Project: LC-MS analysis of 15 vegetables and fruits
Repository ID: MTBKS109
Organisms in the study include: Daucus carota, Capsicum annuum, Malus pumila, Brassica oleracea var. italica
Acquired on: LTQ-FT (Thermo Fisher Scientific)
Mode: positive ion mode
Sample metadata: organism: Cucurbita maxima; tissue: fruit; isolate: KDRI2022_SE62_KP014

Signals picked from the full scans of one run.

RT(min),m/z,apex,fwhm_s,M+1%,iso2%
20.44,631.006,1.1e5,18,-,-
20.44,230.990,6.8e4,29,-,-
20.44,385.060,6.6e4,18,-,-
20.44,238.092,6.2e4,13,-,-
20.58,470.143,8.6e4,18,-,-
20.66,323.144,9.3e4,19,-,-
20.66,162.076,5.8e4,19,-,-
20.75,332.133,2.3e5,20,-,-
21.51,307.083,7.1e5,32,23,-
21.51,613.158,4.4e5,28,24,13
23.63,245.076,1.4e5,21,9,-
23.63,437.133,1.0e5,21,17,-
23.87,384.222,1.7e5,27,20,3
24.35,415.170,2.3e5,15,-,-
24.43,434.201,2.2e5,22,21,-
24.43,182.081,1.1e5,22,11,-
24.75,384.222,1.2e5,21,19,-
24.81,526.188,7.9e4,18,-,-
24.87,268.103,1.8e6,14,10,1
25.06,416.140,4.7e6,15,18,3
25.06,284.099,1.1e5,15,-,-
25.13,578.194,5.3e4,14,-,-
25.17,505.248,7.6e5,12,23,-
25.17,270.154,3.2e5,15,11,-
25.17,298.186,2.4e5,22,13,-
25.17,253.128,1.8e5,19,11,-
25.17,291.084,1.2e5,19,-,-
25.17,527.230,8.9e4,15,28,-
25.17,503.233,8.6e4,15,-,-
25.17,275.110,8.5e4,19,-,-
25.17,558.160,6.9e4,12,-,-
25.22,296.170,8.7e4,22,15,-
25.22,268.139,5.3e4,19,-,-
25.31,390.121,8.0e4,12,16,-
25.31,446.151,7.4e4,10,-,-
25.48,284.098,1.6e5,15,-,-
25.66,505.248,3.5e5,17,21,6
25.84,400.145,6.4e5,16,17,-
26.08,505.248,5.9e5,14,22,5
26.08,270.154,2.9e5,14,12,1
